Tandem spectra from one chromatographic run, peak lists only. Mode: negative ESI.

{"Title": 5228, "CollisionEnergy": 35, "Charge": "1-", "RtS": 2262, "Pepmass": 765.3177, "msms": [[719.227,999],[603.435,353],[675.240,215],[325.159,180],[363.219,152],[721.559,135],[720.692,129],[633.186,109],[438.408,107],[703.422,95],[429.381,95],[717.279,75],[439.477,61],[585.189,58]]}

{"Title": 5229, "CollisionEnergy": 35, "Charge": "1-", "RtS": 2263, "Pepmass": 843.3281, "msms": [[325.211,999],[680.250,159],[516.217,141],[517.295,122],[755.461,97],[825.481,63],[519.237,61],[824.245,51],[815.143,49],[799.095,48],[458.348,46],[794.390,44],[633.374,43],[710.250,38]]}

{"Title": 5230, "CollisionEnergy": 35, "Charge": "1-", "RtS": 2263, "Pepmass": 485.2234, "msms": [[440.374,999],[439.334,585]]}

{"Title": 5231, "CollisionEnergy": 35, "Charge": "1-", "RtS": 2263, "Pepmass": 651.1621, "msms": [[489.211,999],[285.045,627],[447.241,162],[531.151,118],[327.099,78],[446.179,62],[475.378,32]]}

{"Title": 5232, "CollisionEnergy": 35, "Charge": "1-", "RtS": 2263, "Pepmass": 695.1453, "msms": [[653.309,999],[652.289,931],[490.232,286],[491.292,142],[489.272,125],[651.297,106],[329.204,83],[679.453,44],[532.241,44],[667.316,35]]}

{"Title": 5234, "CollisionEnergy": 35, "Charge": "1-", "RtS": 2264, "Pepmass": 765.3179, "msms": [[719.264,999],[603.283,473],[721.333,377],[325.080,295],[675.223,272],[363.203,239],[585.272,137],[649.427,130],[447.193,112],[746.702,102],[565.288,81],[705.506,77],[704.408,69],[390.301,65]]}

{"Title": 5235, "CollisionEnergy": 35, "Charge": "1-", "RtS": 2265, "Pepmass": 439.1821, "msms": [[393.255,999],[307.210,512],[392.302,44],[161.044,34]]}

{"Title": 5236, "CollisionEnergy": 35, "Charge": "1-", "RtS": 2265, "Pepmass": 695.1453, "msms": [[653.227,999],[652.184,806],[490.225,217],[491.237,159],[489.289,145],[533.356,90],[329.347,81],[521.464,45],[679.320,39]]}

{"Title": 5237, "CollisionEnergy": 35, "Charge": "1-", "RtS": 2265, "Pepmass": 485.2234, "msms": [[439.273,999],[440.338,388],[305.222,182],[306.117,58]]}

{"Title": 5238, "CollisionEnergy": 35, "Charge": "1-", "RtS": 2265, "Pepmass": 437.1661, "msms": [[391.177,999],[419.344,338],[377.170,253],[174.936,107],[157.086,89],[172.995,77],[319.323,53],[305.311,42],[357.368,33]]}

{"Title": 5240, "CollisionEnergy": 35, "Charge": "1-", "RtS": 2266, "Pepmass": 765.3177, "msms": [[719.148,999],[603.394,360],[438.815,131],[325.078,115],[679.248,111],[601.131,106],[721.275,99],[729.308,96],[747.428,86],[675.250,83],[627.313,69],[565.143,58],[720.461,53],[585.244,46]]}

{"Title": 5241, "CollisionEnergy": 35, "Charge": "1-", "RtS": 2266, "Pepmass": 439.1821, "msms": [[393.213,999],[307.232,333]]}

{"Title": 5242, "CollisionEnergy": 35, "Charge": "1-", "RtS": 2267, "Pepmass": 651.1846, "msms": [[489.203,999],[285.083,613],[447.252,130],[531.291,117],[327.159,64],[446.129,59]]}

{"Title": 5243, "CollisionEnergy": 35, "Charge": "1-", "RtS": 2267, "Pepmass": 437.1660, "msms": [[391.232,999],[419.303,700],[377.209,535],[174.995,386],[172.991,150],[157.082,111],[337.047,99],[214.937,92],[390.093,85],[318.963,82],[375.153,60],[305.214,55],[401.373,54],[191.030,53]]}

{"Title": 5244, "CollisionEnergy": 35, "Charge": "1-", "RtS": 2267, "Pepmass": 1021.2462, "msms": [[976.676,999],[1003.394,744],[931.219,270],[555.430,202],[484.400,189],[539.460,182],[961.307,103]]}

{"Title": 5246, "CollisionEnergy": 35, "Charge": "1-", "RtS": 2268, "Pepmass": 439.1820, "msms": [[393.221,999],[307.241,220]]}

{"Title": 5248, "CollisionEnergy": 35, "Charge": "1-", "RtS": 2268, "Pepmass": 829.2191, "msms": [[623.282,999],[299.200,957],[298.318,186],[313.153,158],[284.210,119],[255.106,110],[341.196,107],[283.145,87],[605.351,76],[515.224,71],[413.279,42],[761.461,41],[265.186,39],[240.090,36]]}

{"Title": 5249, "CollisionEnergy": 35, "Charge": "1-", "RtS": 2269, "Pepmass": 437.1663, "msms": [[391.276,999],[419.299,544],[377.269,283],[175.017,239],[172.863,128],[390.407,84],[337.177,74],[319.073,48],[191.039,43],[401.397,42],[305.077,41],[301.276,38],[215.121,34],[178.967,32]]}

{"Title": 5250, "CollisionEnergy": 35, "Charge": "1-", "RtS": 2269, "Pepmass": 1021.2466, "msms": [[1002.915,999],[986.544,851],[771.466,377],[729.488,276],[677.652,249],[607.222,233],[973.546,195],[888.879,179],[348.357,148],[737.039,120]]}

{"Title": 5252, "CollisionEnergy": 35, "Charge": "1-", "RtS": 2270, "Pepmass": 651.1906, "msms": [[489.192,999],[285.056,590],[447.268,124],[531.142,108],[446.170,69],[327.096,66]]}

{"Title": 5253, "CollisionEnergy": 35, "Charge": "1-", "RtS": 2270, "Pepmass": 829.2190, "msms": [[623.279,999],[299.066,921],[313.179,145],[298.156,139],[284.208,114],[283.092,92],[341.207,89],[255.156,58],[605.375,50],[240.081,41],[239.091,31]]}

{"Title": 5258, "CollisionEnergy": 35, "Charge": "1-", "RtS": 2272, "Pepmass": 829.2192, "msms": [[299.128,999],[623.238,952],[313.213,157],[284.214,125],[298.274,113],[283.140,106],[341.158,73],[515.322,64],[255.233,60],[605.215,53],[239.028,46],[761.202,40],[427.105,36],[265.214,33]]}

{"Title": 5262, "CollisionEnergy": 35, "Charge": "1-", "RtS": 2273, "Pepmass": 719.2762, "msms": [[682.848,999],[675.226,823],[659.291,769],[701.342,504],[521.225,429],[587.424,351],[335.167,281],[240.949,277],[628.719,232],[557.292,205],[303.267,196],[632.902,195],[543.262,161],[353.031,119]]}

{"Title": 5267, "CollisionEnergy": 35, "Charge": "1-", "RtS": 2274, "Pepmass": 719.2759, "msms": [[675.447,999],[633.076,804],[671.463,668],[355.188,631],[511.187,469],[549.328,463],[659.299,424],[360.245,352],[657.596,323],[519.284,305],[700.262,264],[628.283,240],[587.156,229],[543.257,223]]}

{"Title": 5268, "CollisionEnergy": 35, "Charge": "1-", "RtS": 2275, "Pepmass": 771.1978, "msms": [[727.476,999],[726.359,855],[725.077,786],[563.120,751],[752.739,447],[753.537,340],[609.277,300],[647.246,294],[325.186,272],[672.405,266],[708.476,263],[431.180,224],[381.086,215],[646.093,197]]}

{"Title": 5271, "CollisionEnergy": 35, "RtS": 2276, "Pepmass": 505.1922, "msms": [[487.333,999],[459.340,985],[343.241,525],[193.078,515],[445.339,478],[235.091,298],[175.055,264],[194.097,226],[469.262,212],[173.163,184],[329.212,173],[337.412,144],[423.379,143],[157.047,132]]}

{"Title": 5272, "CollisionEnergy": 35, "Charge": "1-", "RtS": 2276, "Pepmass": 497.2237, "msms": [[321.241,999],[479.265,954],[437.361,767],[451.282,476],[478.319,468],[160.979,337],[175.062,333],[453.285,268],[461.273,254],[172.999,251],[379.193,219],[436.728,190],[275.125,150],[305.213,136]]}

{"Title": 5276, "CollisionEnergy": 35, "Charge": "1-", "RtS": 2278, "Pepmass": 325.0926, "msms": [[161.005,999],[119.025,383],[112.875,177],[100.857,175],[162.965,153],[159.010,104],[142.981,51],[97.016,33]]}

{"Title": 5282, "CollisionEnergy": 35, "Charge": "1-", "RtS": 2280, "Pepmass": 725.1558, "msms": [[519.213,999],[681.176,409],[561.192,115],[603.265,34],[585.226,32]]}

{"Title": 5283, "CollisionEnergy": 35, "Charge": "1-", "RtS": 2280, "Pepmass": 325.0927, "msms": [[161.034,999],[119.004,492],[162.979,206],[113.035,163],[100.941,150],[159.092,145],[144.954,41],[142.969,40],[279.236,36]]}

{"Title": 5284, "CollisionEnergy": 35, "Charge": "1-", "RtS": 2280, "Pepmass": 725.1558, "msms": [[520.213,999],[519.214,415],[682.330,399],[521.217,342],[683.283,220],[562.254,119],[681.591,86],[604.201,52],[563.231,51],[586.112,47],[561.260,40],[709.263,30]]}

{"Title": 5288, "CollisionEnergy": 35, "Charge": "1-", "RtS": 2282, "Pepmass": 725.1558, "msms": [[520.202,999],[682.294,368],[519.236,317],[521.211,235],[562.299,109],[683.267,96],[681.630,62],[604.158,62],[561.281,48],[586.262,36],[478.231,31],[603.389,30]]}

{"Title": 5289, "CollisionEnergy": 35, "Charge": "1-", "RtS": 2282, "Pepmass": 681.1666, "msms": [[519.202,999],[315.166,529],[477.292,150],[561.261,91],[357.206,52],[476.314,44],[300.122,41]]}

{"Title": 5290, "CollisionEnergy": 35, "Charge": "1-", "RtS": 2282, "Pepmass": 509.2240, "msms": [[463.251,999],[465.235,69],[347.276,53],[491.190,31]]}

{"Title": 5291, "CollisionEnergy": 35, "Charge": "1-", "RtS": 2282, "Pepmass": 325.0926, "msms": [[161.056,999],[118.964,527],[163.073,338],[100.994,180],[113.003,155],[145.035,143],[158.991,94],[187.146,93],[279.188,60],[235.156,55],[142.830,48],[129.123,33],[265.192,33],[96.866,30]]}

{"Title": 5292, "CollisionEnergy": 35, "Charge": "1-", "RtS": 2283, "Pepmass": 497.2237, "msms": [[321.256,999],[437.396,658],[479.325,634],[175.020,354],[461.307,287],[365.321,269],[335.329,150],[451.330,147],[156.997,134],[173.047,133],[417.336,123],[379.375,120],[161.170,110],[391.297,96]]}

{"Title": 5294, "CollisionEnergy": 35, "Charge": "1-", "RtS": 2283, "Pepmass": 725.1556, "msms": [[520.242,999],[519.417,497],[682.280,487],[562.329,143],[521.264,114],[681.669,81],[604.261,76],[683.375,61],[561.474,42],[586.309,40]]}

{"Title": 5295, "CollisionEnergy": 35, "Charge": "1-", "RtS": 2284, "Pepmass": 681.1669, "msms": [[519.192,999],[315.113,528],[477.272,146],[561.252,114],[357.095,50],[300.060,42],[476.344,38]]}

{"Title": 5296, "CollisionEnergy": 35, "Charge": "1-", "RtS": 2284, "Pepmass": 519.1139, "msms": [[314.102,999],[315.191,303],[357.150,258],[285.070,129],[271.052,105],[299.102,71],[329.160,48],[300.140,41],[243.182,38]]}

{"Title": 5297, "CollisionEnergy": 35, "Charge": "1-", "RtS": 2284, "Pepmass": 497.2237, "msms": [[437.267,999],[321.271,940],[479.203,808],[451.270,415],[175.007,414],[379.373,310],[156.944,228],[365.241,215],[173.090,187],[461.370,185],[478.397,168],[436.494,165],[160.989,161],[417.388,150]]}

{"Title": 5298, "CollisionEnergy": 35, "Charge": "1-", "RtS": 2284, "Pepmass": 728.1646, "msms": [[521.248,999],[522.253,920],[520.274,606],[684.378,591],[683.273,290],[519.295,277],[564.109,97],[606.199,80],[563.237,76],[682.412,70],[709.349,64],[562.176,62],[588.278,57],[587.316,38]]}

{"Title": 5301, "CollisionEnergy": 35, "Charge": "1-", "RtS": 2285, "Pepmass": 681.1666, "msms": [[519.203,999],[315.085,516],[477.166,177],[561.170,107],[357.177,60],[476.111,37],[300.061,31]]}

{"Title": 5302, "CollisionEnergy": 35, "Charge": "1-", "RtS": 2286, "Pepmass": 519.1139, "msms": [[314.079,999],[315.192,320],[357.136,223],[285.050,128],[271.085,73],[300.131,54],[299.134,54],[243.166,36],[329.056,33]]}

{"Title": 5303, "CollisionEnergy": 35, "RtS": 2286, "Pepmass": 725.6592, "msms": [[519.225,999],[681.227,362],[561.182,111],[603.112,42],[585.274,37]]}

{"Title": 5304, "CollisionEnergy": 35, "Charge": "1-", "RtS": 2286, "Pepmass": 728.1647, "msms": [[521.225,999],[522.237,843],[520.237,546],[684.332,476],[683.365,401],[519.236,282],[564.329,190],[563.239,117],[682.622,84],[562.296,75],[605.011,52],[586.253,49],[604.026,37],[587.309,36]]}

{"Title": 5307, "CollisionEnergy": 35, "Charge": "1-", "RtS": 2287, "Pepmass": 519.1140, "msms": [[314.121,999],[315.116,360],[357.191,262],[285.081,129],[271.081,73],[299.118,61],[242.952,45],[329.163,42],[300.159,36],[286.085,32]]}

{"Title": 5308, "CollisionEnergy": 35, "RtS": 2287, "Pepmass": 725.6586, "msms": [[519.213,999],[681.235,342],[561.213,113],[603.001,35],[585.217,30]]}

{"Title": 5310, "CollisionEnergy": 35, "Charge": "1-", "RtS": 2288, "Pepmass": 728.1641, "msms": [[522.327,999],[521.240,944],[520.238,642],[684.341,630],[683.279,314],[519.256,261],[682.343,161],[564.238,139],[563.212,105],[709.448,92],[562.205,65],[606.389,55],[479.418,37],[605.468,35]]}

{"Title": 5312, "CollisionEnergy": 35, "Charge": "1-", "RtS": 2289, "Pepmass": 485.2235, "msms": [[439.305,999]]}

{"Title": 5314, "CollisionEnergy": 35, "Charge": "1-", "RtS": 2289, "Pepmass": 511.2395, "msms": [[465.340,999],[379.321,98],[335.198,39],[467.237,34]]}

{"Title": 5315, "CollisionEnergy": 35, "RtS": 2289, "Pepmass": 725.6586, "msms": [[519.216,999],[681.182,356],[561.258,126],[603.147,48],[585.242,39]]}

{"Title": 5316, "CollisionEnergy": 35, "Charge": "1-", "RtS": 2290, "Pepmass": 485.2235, "msms": [[440.332,999],[439.351,491]]}

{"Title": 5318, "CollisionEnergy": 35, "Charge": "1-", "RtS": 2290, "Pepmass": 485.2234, "msms": [[439.254,999]]}

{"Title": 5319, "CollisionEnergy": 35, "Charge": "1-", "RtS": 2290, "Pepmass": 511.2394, "msms": [[465.289,999]]}

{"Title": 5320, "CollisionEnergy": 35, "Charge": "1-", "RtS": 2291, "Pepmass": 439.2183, "msms": [[307.184,999],[160.997,100],[393.264,63]]}

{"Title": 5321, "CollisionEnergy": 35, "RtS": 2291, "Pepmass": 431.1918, "msms": [[178.993,999],[413.195,254],[385.306,123],[299.155,92],[313.256,83],[160.922,76],[143.040,71],[387.349,60],[149.073,51],[412.227,47],[386.396,41],[367.238,39],[337.382,32],[255.165,32]]}

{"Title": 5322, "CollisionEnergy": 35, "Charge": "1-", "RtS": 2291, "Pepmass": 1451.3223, "msms": [[587.532,999],[1402.744,811]]}

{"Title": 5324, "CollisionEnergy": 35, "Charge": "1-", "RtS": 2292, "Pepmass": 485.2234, "msms": [[439.281,999]]}

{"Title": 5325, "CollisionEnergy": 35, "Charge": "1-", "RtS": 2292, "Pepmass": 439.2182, "msms": [[307.219,999],[161.005,113],[393.332,39]]}

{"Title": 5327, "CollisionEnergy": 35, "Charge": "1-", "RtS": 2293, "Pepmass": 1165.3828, "msms": [[779.663,999],[1146.769,861],[1079.407,747],[1128.562,361],[993.088,220]]}

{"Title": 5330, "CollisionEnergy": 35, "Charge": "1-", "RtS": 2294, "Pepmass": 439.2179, "msms": [[307.168,999],[161.030,87],[393.286,45]]}

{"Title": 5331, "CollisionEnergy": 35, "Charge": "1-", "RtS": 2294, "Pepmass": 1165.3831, "msms": [[1121.088,999],[1059.978,502],[1133.232,451],[691.522,447],[661.147,264],[809.718,191],[1128.902,163],[1075.513,146],[693.757,110]]}

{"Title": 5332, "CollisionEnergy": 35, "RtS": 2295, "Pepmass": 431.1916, "msms": [[178.937,999],[299.202,517],[385.244,423],[413.188,360],[313.202,268],[161.071,192],[331.145,150],[387.254,127],[268.897,91],[394.888,80],[403.299,71],[243.064,61],[396.360,60],[142.996,59]]}

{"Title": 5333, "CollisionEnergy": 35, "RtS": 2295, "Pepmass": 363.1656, "msms": [[345.217,999],[183.171,611],[201.101,461],[317.219,151],[243.183,30]]}

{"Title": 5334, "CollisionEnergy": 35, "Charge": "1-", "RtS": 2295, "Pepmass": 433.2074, "msms": [[387.162,999],[388.251,825],[416.135,298],[415.247,230],[253.298,219],[265.121,176],[160.918,149],[271.101,122],[219.173,85],[397.421,72],[250.023,59],[249.081,53],[272.335,46],[161.981,40]]}

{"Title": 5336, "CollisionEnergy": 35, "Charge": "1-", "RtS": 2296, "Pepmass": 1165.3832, "msms": [[1045.653,999],[831.518,508]]}

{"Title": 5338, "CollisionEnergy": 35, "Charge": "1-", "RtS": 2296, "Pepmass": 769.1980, "msms": [[593.200,999],[269.071,409],[268.082,118],[283.199,113],[311.187,92],[575.301,78],[327.182,53],[485.244,52],[328.278,33],[341.128,31]]}

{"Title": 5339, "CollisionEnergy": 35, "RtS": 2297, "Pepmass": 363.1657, "msms": [[345.265,999],[183.086,761],[201.151,507],[317.280,172],[113.001,41],[160.903,36],[118.998,36]]}

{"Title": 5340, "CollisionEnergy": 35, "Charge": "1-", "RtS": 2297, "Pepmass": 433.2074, "msms": [[387.102,999],[388.118,297],[179.156,151],[145.001,82],[271.269,72],[160.875,59],[272.122,55],[285.126,52],[180.076,44],[287.235,43],[270.229,41],[361.106,38]]}

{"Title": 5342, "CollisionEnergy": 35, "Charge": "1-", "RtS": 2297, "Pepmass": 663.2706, "msms": [[573.235,999],[632.486,647],[519.314,601],[533.123,483],[557.255,380],[502.258,374],[561.263,368],[339.123,363],[498.979,254],[294.915,241],[457.264,226],[369.107,212],[273.183,165],[501.508,161]]}

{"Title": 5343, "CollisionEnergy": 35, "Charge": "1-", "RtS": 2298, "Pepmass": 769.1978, "msms": [[593.307,999],[269.092,470],[268.090,143],[311.118,136],[283.064,134],[327.152,130],[328.294,92],[575.311,50],[341.033,35],[751.488,33],[397.221,33],[701.367,30]]}

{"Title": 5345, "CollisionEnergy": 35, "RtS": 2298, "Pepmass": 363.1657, "msms": [[183.105,999],[345.182,740],[201.106,593],[317.298,120],[109.040,67],[139.047,46],[113.007,36],[161.035,33],[299.230,33]]}

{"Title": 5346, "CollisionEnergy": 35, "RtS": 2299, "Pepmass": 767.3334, "msms": [[327.130,999],[723.333,485],[749.094,264],[591.467,201],[663.177,196],[429.268,186],[681.224,181],[647.340,159],[749.723,136],[578.453,135],[543.212,112],[307.274,110],[440.366,92],[505.435,86]]}

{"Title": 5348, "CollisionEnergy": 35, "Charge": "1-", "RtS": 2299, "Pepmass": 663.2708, "msms": [[441.135,999],[519.430,829],[277.205,563],[517.559,507],[501.349,475],[339.131,377],[347.320,298],[458.357,272],[459.320,238],[251.159,231],[543.051,229],[627.359,173],[502.447,164],[645.382,152]]}

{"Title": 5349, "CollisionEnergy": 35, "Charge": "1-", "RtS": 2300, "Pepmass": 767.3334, "msms": [[327.270,999],[723.136,321],[605.379,223],[505.411,212],[663.303,195],[591.011,139],[748.683,133],[667.281,113],[681.366,110],[749.410,83],[758.801,75],[515.273,73],[705.514,72],[417.329,64]]}

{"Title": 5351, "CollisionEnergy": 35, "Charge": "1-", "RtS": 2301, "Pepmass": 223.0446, "msms": [[122.863,999]]}

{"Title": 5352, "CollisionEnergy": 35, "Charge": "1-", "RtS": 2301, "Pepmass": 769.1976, "msms": [[593.368,999],[269.053,467],[327.157,192],[283.221,140],[268.084,138],[328.215,134],[575.235,106],[311.179,98],[485.315,48],[701.221,37],[323.247,35],[267.049,31],[224.991,31]]}

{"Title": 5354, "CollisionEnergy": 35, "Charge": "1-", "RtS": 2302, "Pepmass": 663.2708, "msms": [[645.123,999],[603.457,717],[587.075,527],[346.947,378],[383.226,297],[454.886,253],[575.339,238],[488.202,211],[525.325,195],[453.404,181],[313.257,175],[315.040,161],[339.362,145],[527.114,131]]}

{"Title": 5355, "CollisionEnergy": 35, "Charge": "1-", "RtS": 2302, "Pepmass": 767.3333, "msms": [[327.140,999],[307.246,139],[723.414,135],[749.076,123],[677.309,81],[705.330,56],[718.476,52],[543.162,51],[489.017,45],[659.513,44],[605.301,44],[748.461,43],[722.736,42],[731.123,36]]}

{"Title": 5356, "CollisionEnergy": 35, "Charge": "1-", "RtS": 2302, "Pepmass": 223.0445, "msms": [[122.879,999]]}

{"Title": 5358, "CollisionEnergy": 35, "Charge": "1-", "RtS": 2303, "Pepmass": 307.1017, "msms": [[98.919,999],[263.289,68],[160.950,50]]}

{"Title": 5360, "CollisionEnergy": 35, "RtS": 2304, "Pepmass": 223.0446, "msms": [[122.901,999]]}

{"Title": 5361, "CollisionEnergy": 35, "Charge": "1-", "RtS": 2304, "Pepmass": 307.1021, "msms": [[98.914,999],[263.185,46]]}

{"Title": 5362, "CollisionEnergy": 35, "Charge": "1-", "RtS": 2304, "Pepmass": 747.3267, "msms": [[307.205,999],[703.290,283],[729.439,100],[702.618,61],[685.223,43],[701.711,37],[571.496,34],[643.110,33]]}

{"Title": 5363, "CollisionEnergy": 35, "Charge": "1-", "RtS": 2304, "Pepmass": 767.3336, "msms": [[327.170,999],[593.346,400],[328.177,396],[353.226,233],[307.085,213],[680.565,185],[521.715,177],[606.214,122],[644.223,116],[591.134,111],[750.719,109],[752.968,97],[723.320,96],[516.961,96]]}

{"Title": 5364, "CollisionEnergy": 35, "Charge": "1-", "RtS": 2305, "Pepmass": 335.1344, "msms": [[173.026,999],[275.063,539],[293.171,487],[245.087,225],[131.038,219],[317.056,149],[305.254,61],[215.071,49],[291.271,48],[160.965,34]]}

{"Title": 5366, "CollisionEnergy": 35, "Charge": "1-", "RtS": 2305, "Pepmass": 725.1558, "msms": [[519.182,999],[681.186,207],[561.126,92],[603.068,34]]}

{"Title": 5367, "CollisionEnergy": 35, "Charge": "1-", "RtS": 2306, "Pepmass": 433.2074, "msms": [[387.222,999],[225.155,66],[161.053,63]]}

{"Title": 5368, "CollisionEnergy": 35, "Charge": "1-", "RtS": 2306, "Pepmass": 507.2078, "msms": [[461.370,999],[489.327,364],[447.353,143],[175.035,95],[335.174,89],[471.334,66],[157.015,56],[173.074,50],[389.244,48],[427.365,47]]}

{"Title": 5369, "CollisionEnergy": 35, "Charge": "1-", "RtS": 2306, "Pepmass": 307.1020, "msms": [[263.087,999],[160.996,483],[96.954,234],[100.895,218],[206.856,195],[261.245,117],[142.844,103],[289.355,99],[124.853,64],[245.221,64],[253.086,57],[271.159,53],[176.958,36],[170.015,34]]}

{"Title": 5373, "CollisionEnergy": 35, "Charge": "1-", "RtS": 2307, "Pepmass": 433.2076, "msms": [[387.182,999],[160.914,76],[225.253,71]]}

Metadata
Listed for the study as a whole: Petroselinum crispum, blank sample
Acquired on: LTQ-FT (Thermo Fisher Scientific)
Sample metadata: organism: Petroselinum crispum; treatment: cultivation shelf grown, 34S labeled; cultivar: Paramount
Title: LC-MS analysis of parsley
Repository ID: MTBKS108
